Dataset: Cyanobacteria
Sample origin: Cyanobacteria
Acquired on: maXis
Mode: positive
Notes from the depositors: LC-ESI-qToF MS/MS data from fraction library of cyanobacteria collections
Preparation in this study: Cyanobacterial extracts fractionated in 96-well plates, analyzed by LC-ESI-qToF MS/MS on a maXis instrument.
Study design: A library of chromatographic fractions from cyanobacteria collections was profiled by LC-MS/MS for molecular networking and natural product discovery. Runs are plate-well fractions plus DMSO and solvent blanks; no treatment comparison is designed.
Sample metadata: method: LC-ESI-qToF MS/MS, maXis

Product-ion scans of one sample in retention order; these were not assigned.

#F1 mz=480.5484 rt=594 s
- 167.0649: 5
- 169.9220: 5
- 226.9463: 6
- 254.2795: 7
- 257.2559: 5
- 282.3076: 7
- 435.2878: 5
- 441.3332: 10
- 441.3709: 6
- 442.3456: 8
- 443.3340: 7
- 464.5087: 5
- 477.2857: 5
- 480.5487: 100

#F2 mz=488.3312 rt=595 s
- 213.1322: 6
- 351.7021: 5
- 404.2556: 5
- 429.2962: 5
- 443.2352: 5
- 469.6555: 5
- 477.8380: 6
- 481.2503: 5
- 485.3527: 13
- 485.8497: 5
- 486.2051: 5
- 486.3611: 13
- 486.4985: 7
- 488.3296: 100

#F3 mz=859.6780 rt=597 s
- 226.9510: 8
- 441.3316: 100
- 442.3347: 31
- 443.3313: 10
- 482.3574: 5
- 859.6826: 5

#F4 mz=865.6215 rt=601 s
- 149.0917: 9
- 158.9640: 13
- 226.9499: 16
- 235.9104: 9
- 252.8730: 10
- 269.2508: 11
- 362.9173: 10
- 408.0578: 11
- 529.4416: 12
- 554.4251: 10
- 591.4524: 9
- 605.4393: 9
- 626.8979: 10
- 865.6207: 100

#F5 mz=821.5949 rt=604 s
- 200.9488: 11
- 226.9475: 19
- 249.0798: 9
- 274.1611: 10
- 291.1324: 10
- 362.9314: 10
- 394.2621: 10
- 473.8347: 11
- 565.2733: 15
- 596.3790: 13
- 600.4294: 10
- 658.0997: 11
- 819.7491: 11
- 821.5851: 100

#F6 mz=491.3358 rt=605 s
- 172.0321: 39
- 200.1793: 40
- 216.9285: 46
- 247.1331: 71
- 288.9109: 42
- 299.1635: 47
- 356.9009: 40
- 389.3028: 48
- 417.8927: 41
- 433.2632: 40
- 488.3464: 48
- 488.4845: 49
- 489.2979: 100
- 489.3607: 78

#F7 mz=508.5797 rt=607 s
- 159.1157: 4
- 167.0933: 3
- 188.9549: 3
- 252.8730: 3
- 256.2635: 7
- 256.2959: 4
- 299.1331: 3
- 304.8845: 3
- 317.2851: 4
- 371.1629: 4
- 408.4319: 3
- 463.2643: 3
- 484.5917: 3
- 508.5774: 100

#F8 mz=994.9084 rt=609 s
- 106.9528: 4
- 158.9602: 5
- 185.0957: 5
- 226.9521: 7
- 299.1952: 4
- 360.2746: 4
- 362.9238: 7
- 522.5937: 100
- 523.5997: 52
- 524.5994: 14
- 582.9171: 5
- 992.6617: 5
- 994.9094: 10

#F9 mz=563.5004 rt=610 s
- 158.9634: 24
- 173.0861: 9
- 182.8930: 10
- 184.8846: 10
- 200.9492: 11
- 206.0907: 10
- 220.9349: 14
- 226.9483: 23
- 294.9383: 19
- 362.9234: 22
- 430.9108: 20
- 466.5299: 10
- 561.3768: 11
- 563.5001: 100

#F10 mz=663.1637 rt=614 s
- 271.1309: 32
- 303.0966: 31
- 305.1143: 18
- 337.0865: 16
- 351.0520: 26
- 353.0504: 22
- 362.9200: 17
- 456.8407: 13
- 581.2319: 38
- 582.2518: 16
- 661.1647: 89
- 661.4462: 13
- 661.4935: 16
- 663.1642: 100

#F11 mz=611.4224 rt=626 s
- 200.9520: 10
- 242.9282: 8
- 242.9747: 8
- 275.1347: 9
- 300.0977: 10
- 320.8650: 9
- 337.9738: 9
- 391.2577: 8
- 400.3162: 8
- 430.9237: 9
- 598.0048: 9
- 600.9499: 12
- 607.7139: 12
- 611.4231: 100

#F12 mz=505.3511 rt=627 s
- 136.1099: 43
- 184.8898: 58
- 252.8723: 79
- 268.2917: 42
- 303.1878: 48
- 320.8637: 43
- 371.1707: 44
- 373.1901: 52
- 383.1632: 45
- 471.3383: 51
- 502.3456: 41
- 503.2806: 50
- 503.3648: 67
- 505.3450: 100

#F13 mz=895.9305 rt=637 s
- 117.0533: 5
- 158.9643: 6
- 226.9505: 14
- 254.2767: 5
- 362.9249: 9
- 413.1104: 7
- 427.1051: 5
- 482.5248: 8
- 495.5746: 5
- 522.5962: 100
- 523.6005: 32
- 524.6000: 10
- 525.6382: 6
- 634.8919: 6

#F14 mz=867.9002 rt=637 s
- 173.0780: 7
- 226.9486: 17
- 228.9623: 7
- 320.8625: 10
- 362.9303: 8
- 374.1975: 7
- 421.8609: 8
- 430.9139: 9
- 494.4588: 7
- 494.5645: 100
- 495.5685: 43
- 496.5797: 9
- 522.6357: 7
- 865.6343: 8

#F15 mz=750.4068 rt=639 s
- 141.0528: 12
- 223.1842: 11
- 470.0952: 11
- 494.5625: 23
- 567.0447: 13
- 634.8702: 11
- 709.3821: 100
- 710.3802: 44
- 711.3755: 64
- 712.3802: 48
- 746.8356: 22
- 747.8511: 23
- 748.4951: 15
- 748.8441: 12

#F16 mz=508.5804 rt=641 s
- 271.3224: 3
- 284.2960: 4
- 371.3621: 3
- 373.2629: 3
- 441.2972: 12
- 459.2082: 3
- 469.3600: 4
- 470.3689: 3
- 471.1880: 3
- 486.3939: 3
- 490.5328: 4
- 493.4197: 4
- 506.4648: 14
- 508.5796: 100

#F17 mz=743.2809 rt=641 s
- 158.9636: 8
- 226.9508: 16
- 330.2401: 8
- 347.2523: 65
- 348.2552: 16
- 413.2156: 38
- 414.2133: 10
- 415.2161: 16
- 661.3515: 10
- 662.3741: 9
- 663.3391: 8
- 741.2804: 64
- 741.3835: 11
- 743.2808: 100

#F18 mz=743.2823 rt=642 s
- 158.9645: 14
- 226.9489: 41
- 347.2531: 36
- 348.2563: 12
- 349.2665: 10
- 413.2184: 20
- 415.2170: 10
- 441.2830: 10
- 654.7711: 10
- 740.7077: 21
- 741.2778: 78
- 741.4694: 13
- 741.7067: 21
- 743.2809: 100

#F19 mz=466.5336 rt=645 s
- 158.9635: 11
- 203.0394: 6
- 242.2791: 5
- 252.8794: 5
- 333.1979: 6
- 339.1125: 5
- 366.3705: 7
- 423.2892: 5
- 423.3177: 9
- 463.7866: 6
- 463.7953: 6
- 464.3497: 9
- 464.5138: 13
- 466.5307: 100

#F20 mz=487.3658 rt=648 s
- 115.0425: 6
- 158.9707: 6
- 172.1146: 6
- 205.1004: 6
- 206.0449: 6
- 226.2513: 6
- 339.1820: 6
- 347.3191: 5
- 415.2856: 6
- 447.3152: 6
- 484.5335: 12
- 485.2871: 6
- 485.3581: 12
- 487.3633: 100

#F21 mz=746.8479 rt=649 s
- 315.0541: 4
- 356.0823: 5
- 491.2691: 5
- 524.5850: 4
- 693.3542: 9
- 709.3762: 100
- 710.3860: 30
- 711.3796: 20
- 740.7928: 5
- 743.4567: 9
- 744.4485: 8
- 744.8315: 12
- 745.1651: 6
- 746.8479: 26

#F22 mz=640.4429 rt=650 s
- 173.1567: 5
- 185.0984: 7
- 226.9515: 11
- 254.2452: 6
- 363.9555: 6
- 371.1590: 7
- 457.3763: 6
- 507.1404: 7
- 510.5592: 5
- 562.3305: 6
- 569.8497: 5
- 637.3209: 7
- 637.9865: 5
- 640.4426: 100

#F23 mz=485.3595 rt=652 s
- 226.9541: 5
- 254.2822: 7
- 385.2384: 5
- 441.2917: 7
- 442.2988: 4
- 444.3806: 3
- 464.5176: 4
- 482.2790: 5
- 482.3348: 9
- 482.5291: 84
- 483.3365: 9
- 483.5311: 48
- 483.7852: 4
- 485.3591: 100

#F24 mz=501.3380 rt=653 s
- 158.9643: 15
- 177.1655: 9
- 179.1471: 8
- 184.8900: 20
- 189.1547: 9
- 202.9005: 8
- 226.9492: 100
- 299.0988: 7
- 313.2780: 7
- 362.9268: 20
- 388.8512: 17
- 430.9191: 9
- 480.3474: 7
- 499.3584: 10

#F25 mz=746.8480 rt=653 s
- 158.9609: 5
- 226.9486: 5
- 430.9102: 6
- 653.3204: 6
- 693.3511: 8
- 694.3498: 9
- 709.3807: 100
- 709.4761: 4
- 710.3853: 43
- 711.3767: 19
- 743.7074: 4
- 744.8251: 5
- 746.8463: 12

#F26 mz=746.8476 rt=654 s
- 693.3509: 8
- 709.3791: 100
- 710.3797: 30
- 711.3781: 16
- 746.8423: 10

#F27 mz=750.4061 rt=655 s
- 709.3774: 100
- 710.3834: 52
- 711.3775: 62
- 712.3818: 20
- 713.3777: 4
- 746.8456: 6

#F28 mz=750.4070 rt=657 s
- 709.3796: 100
- 710.3832: 46
- 711.3794: 47
- 712.3814: 21

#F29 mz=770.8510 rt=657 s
- 158.9600: 20
- 226.9516: 100
- 227.9565: 13
- 275.1839: 9
- 278.1632: 10
- 345.2306: 9
- 362.9218: 15
- 430.9126: 29
- 473.0704: 11
- 498.9013: 22
- 566.8903: 40
- 634.8832: 9
- 701.4105: 9
- 767.7164: 16

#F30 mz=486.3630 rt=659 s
- 146.1057: 13
- 215.0889: 16
- 216.9245: 16
- 226.9551: 21
- 254.2909: 19
- 265.9722: 13
- 278.2858: 16
- 326.3706: 13
- 425.3335: 51
- 426.3433: 34
- 483.5365: 100
- 484.4122: 14
- 484.5288: 39
- 486.3616: 51

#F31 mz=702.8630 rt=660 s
- 116.8360: 10
- 158.9624: 37
- 226.9508: 57
- 277.1561: 10
- 301.1741: 11
- 345.1581: 19
- 362.9266: 39
- 378.7386: 12
- 430.6579: 11
- 430.9141: 100
- 431.9102: 10
- 447.3994: 11
- 498.8965: 13
- 698.7720: 10

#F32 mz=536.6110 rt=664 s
- 198.0257: 4
- 200.9518: 4
- 268.2992: 6
- 270.3158: 5
- 284.2904: 7
- 292.1897: 4
- 400.8334: 4
- 453.7791: 8
- 489.8010: 4
- 492.5481: 5
- 520.5878: 4
- 533.3504: 5
- 534.5861: 8
- 536.6109: 100

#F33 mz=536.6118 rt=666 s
- 252.2784: 6
- 265.9621: 5
- 270.3231: 7
- 282.2742: 6
- 282.3162: 6
- 284.2202: 8
- 284.2920: 6
- 284.3268: 11
- 363.7960: 5
- 492.5536: 12
- 520.5494: 11
- 520.5793: 6
- 533.3871: 7
- 536.6112: 100

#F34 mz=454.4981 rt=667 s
- 127.9248: 4
- 184.1655: 3
- 184.8868: 3
- 226.2555: 5
- 240.2771: 4
- 255.2903: 3
- 317.0512: 4
- 320.8691: 7
- 376.3569: 4
- 413.2808: 3
- 436.4842: 4
- 452.3012: 4
- 452.5190: 47
- 454.4987: 100

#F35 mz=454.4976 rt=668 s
- 166.1837: 6
- 226.2536: 18
- 228.2687: 7
- 252.8755: 11
- 254.2758: 7
- 282.3188: 8
- 386.2073: 7
- 397.1445: 7
- 432.1086: 7
- 438.4988: 8
- 441.3957: 7
- 452.5172: 70
- 452.7993: 8
- 454.4974: 100

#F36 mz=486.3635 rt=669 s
- 157.9004: 15
- 226.2482: 16
- 226.9494: 22
- 254.2799: 12
- 303.9710: 12
- 386.3286: 14
- 389.1501: 12
- 404.9079: 16
- 434.8848: 12
- 442.2895: 14
- 445.0492: 13
- 483.5309: 43
- 484.5365: 22
- 486.3623: 100

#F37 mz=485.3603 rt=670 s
- 219.0615: 6
- 226.9529: 6
- 243.9150: 6
- 255.2771: 6
- 258.2716: 7
- 268.1413: 7
- 295.1840: 6
- 421.2191: 6
- 482.2648: 6
- 482.5279: 37
- 482.8180: 13
- 483.2951: 6
- 483.5292: 22
- 485.3590: 100

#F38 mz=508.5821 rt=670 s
- 134.0965: 5
- 158.9639: 4
- 226.8920: 4
- 256.3037: 6
- 284.1761: 4
- 364.2909: 5
- 375.1063: 3
- 378.3225: 5
- 392.3291: 4
- 450.4348: 4
- 469.3847: 4
- 506.4694: 77
- 506.5321: 4
- 508.5795: 100

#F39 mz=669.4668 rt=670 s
- 158.9637: 11
- 203.0475: 5
- 215.0742: 5
- 226.9537: 8
- 283.2950: 5
- 300.2833: 5
- 362.9257: 6
- 430.9150: 8
- 498.8984: 8
- 666.4744: 6
- 666.9739: 8
- 667.4791: 9
- 667.7740: 5
- 669.4651: 100

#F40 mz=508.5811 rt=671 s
- 155.0674: 2
- 246.2207: 6
- 256.3075: 2
- 280.8481: 2
- 306.8911: 2
- 359.2173: 2
- 359.8928: 2
- 371.1610: 5
- 378.3222: 2
- 434.3733: 2
- 439.1522: 2
- 506.4710: 38
- 506.5632: 4
- 508.5794: 100

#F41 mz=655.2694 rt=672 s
- 226.9457: 12
- 459.2179: 6
- 494.1725: 8
- 495.2043: 8
- 532.2612: 6
- 559.2701: 6
- 560.2617: 8
- 595.2418: 35
- 596.2466: 16
- 597.2424: 16
- 598.2369: 6
- 619.2758: 7
- 620.3062: 10
- 655.2655: 100

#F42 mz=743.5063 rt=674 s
- 158.9663: 7
- 200.9480: 10
- 218.9147: 7
- 225.2105: 6
- 226.9528: 23
- 394.8316: 6
- 445.3640: 7
- 469.9312: 7
- 494.5609: 11
- 516.2582: 6
- 725.4813: 7
- 740.7101: 21
- 741.7046: 11
- 743.5051: 100

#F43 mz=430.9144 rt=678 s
- 96.9311: 7
- 158.9611: 14
- 160.9711: 5
- 170.9612: 8
- 191.1055: 8
- 226.9507: 100
- 320.8582: 7
- 320.8931: 7
- 363.9210: 7
- 370.3156: 6
- 385.3513: 7
- 429.1641: 8
- 429.2385: 9
- 429.3138: 12

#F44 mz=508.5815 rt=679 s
- 133.1059: 4
- 256.3054: 4
- 306.8948: 6
- 371.1663: 4
- 372.1548: 4
- 396.9819: 4
- 438.2071: 4
- 439.1567: 4
- 469.8495: 4
- 505.5482: 4
- 506.4705: 11
- 506.5216: 10
- 506.5701: 6
- 508.5805: 100

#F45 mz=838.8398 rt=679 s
- 158.9618: 12
- 226.9510: 100
- 291.1898: 18
- 294.9375: 14
- 306.1992: 10
- 362.9262: 32
- 430.9163: 13
- 499.9035: 15
- 566.8911: 42
- 575.5452: 10
- 634.8740: 33
- 702.8748: 15
- 770.8480: 13
- 835.6847: 10

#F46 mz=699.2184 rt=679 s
- 158.9608: 53
- 226.9522: 100
- 362.9205: 31
- 430.9136: 88
- 431.9171: 18
- 498.8954: 18
- 561.2875: 23
- 566.8729: 14
- 620.3012: 18
- 639.2024: 25
- 641.1942: 26
- 642.1884: 14
- 697.4561: 18
- 699.2165: 76

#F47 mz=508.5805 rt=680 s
- 193.8695: 3
- 226.9514: 5
- 240.2831: 3
- 254.2832: 4
- 256.3009: 6
- 362.2337: 4
- 371.1559: 4
- 374.3556: 4
- 390.3311: 3
- 434.3788: 5
- 469.3350: 4
- 506.4726: 18
- 506.5636: 3
- 508.5790: 100

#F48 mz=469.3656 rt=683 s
- 200.9532: 4
- 226.9501: 3
- 265.9569: 2
- 336.9211: 2
- 401.0762: 2
- 466.3158: 4
- 466.5335: 16
- 466.8180: 3
- 467.0842: 2
- 467.2797: 2
- 467.3189: 6
- 467.5365: 15
- 467.7849: 2
- 469.3640: 100

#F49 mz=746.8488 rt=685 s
- 226.9561: 14
- 292.9689: 10
- 295.8372: 11
- 336.7337: 10
- 344.7753: 10
- 472.9182: 10
- 495.5960: 10
- 693.3361: 11
- 694.3686: 13
- 709.3768: 100
- 710.3829: 56
- 711.3817: 18
- 744.8275: 39
- 746.8492: 85

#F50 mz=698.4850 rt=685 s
- 158.9624: 12
- 226.9503: 100
- 311.2918: 15
- 312.2952: 10
- 331.2673: 12
- 362.9255: 26
- 419.3543: 12
- 430.9135: 56
- 430.9794: 11
- 498.9128: 14
- 566.8794: 17
- 632.5914: 14
- 694.6577: 10
- 698.4810: 81

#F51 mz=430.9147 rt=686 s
- 149.0955: 12
- 150.1005: 7
- 158.9639: 18
- 163.1079: 8
- 165.0892: 27
- 205.1231: 8
- 226.9504: 100
- 227.9538: 8
- 294.9385: 10
- 303.2334: 9
- 428.2358: 6
- 428.7343: 8
- 429.3171: 8
- 429.3727: 84

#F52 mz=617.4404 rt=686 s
- 136.1164: 35
- 198.0524: 33
- 209.1237: 33
- 226.9527: 61
- 242.9241: 35
- 276.2604: 35
- 359.0844: 33
- 518.3710: 47
- 519.3658: 100
- 523.6039: 35
- 531.6172: 39
- 582.9120: 59
- 614.3549: 40
- 615.4522: 54

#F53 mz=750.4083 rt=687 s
- 226.9480: 15
- 315.0581: 10
- 362.9295: 13
- 430.9032: 12
- 494.5648: 17
- 498.9015: 11
- 693.3320: 12
- 709.3804: 100
- 710.3825: 59
- 711.3812: 55
- 712.3740: 21
- 746.8438: 41
- 747.8420: 25
- 748.8510: 10

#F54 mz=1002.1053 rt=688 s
- 158.9611: 8
- 159.9673: 6
- 226.9496: 22
- 312.9000: 6
- 362.9241: 9
- 456.8372: 11
- 498.9046: 9
- 519.3712: 6
- 522.5948: 100
- 523.5999: 52
- 524.5999: 14
- 577.1489: 6
- 634.8671: 6
- 702.8490: 6

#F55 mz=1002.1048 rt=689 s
- 226.9501: 19
- 270.3156: 7
- 294.9325: 6
- 295.9395: 5
- 401.2868: 5
- 430.9121: 7
- 475.1518: 5
- 494.5614: 9
- 522.5941: 100
- 523.5966: 27
- 524.6057: 11
- 702.8584: 8
- 720.3077: 5
- 852.3799: 5

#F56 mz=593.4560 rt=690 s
- 152.0141: 7
- 226.9460: 7
- 230.1164: 7
- 252.2395: 7
- 252.8710: 7
- 254.2791: 6
- 254.8825: 7
- 293.1729: 8
- 327.1648: 7
- 362.9221: 9
- 388.8442: 10
- 456.8154: 7
- 591.5273: 12
- 593.4510: 100

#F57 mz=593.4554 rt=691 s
- 184.8874: 11
- 191.0666: 3
- 226.9460: 4
- 282.3231: 4
- 327.1512: 6
- 388.8623: 5
- 456.8417: 9
- 494.5661: 9
- 495.5777: 4
- 570.7460: 4
- 574.6609: 4
- 591.3760: 4
- 591.4638: 5
- 593.4529: 100

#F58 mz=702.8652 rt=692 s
- 158.9614: 25
- 226.9495: 100
- 362.9241: 32
- 430.9122: 75
- 432.9174: 11
- 494.5680: 11
- 498.9036: 28
- 566.8865: 14
- 669.4609: 11
- 698.4733: 11
- 698.9908: 17
- 699.4867: 39
- 699.9849: 16
- 702.8555: 12

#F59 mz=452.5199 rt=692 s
- 187.0388: 9
- 188.9816: 18
- 216.9235: 14
- 228.2607: 7
- 230.2434: 9
- 254.2812: 7
- 258.2754: 15
- 261.0211: 12
- 331.1113: 7
- 331.6801: 7
- 393.1994: 7
- 437.4774: 7
- 450.7256: 7
- 452.5174: 100

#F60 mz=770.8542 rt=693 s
- 139.1844: 10
- 158.9631: 12
- 226.9502: 100
- 302.9789: 11
- 362.9244: 48
- 430.9123: 60
- 498.8980: 57
- 499.9022: 20
- 566.8908: 64
- 567.8914: 12
- 634.8724: 27
- 702.8602: 12
- 709.8298: 11
- 767.7313: 18
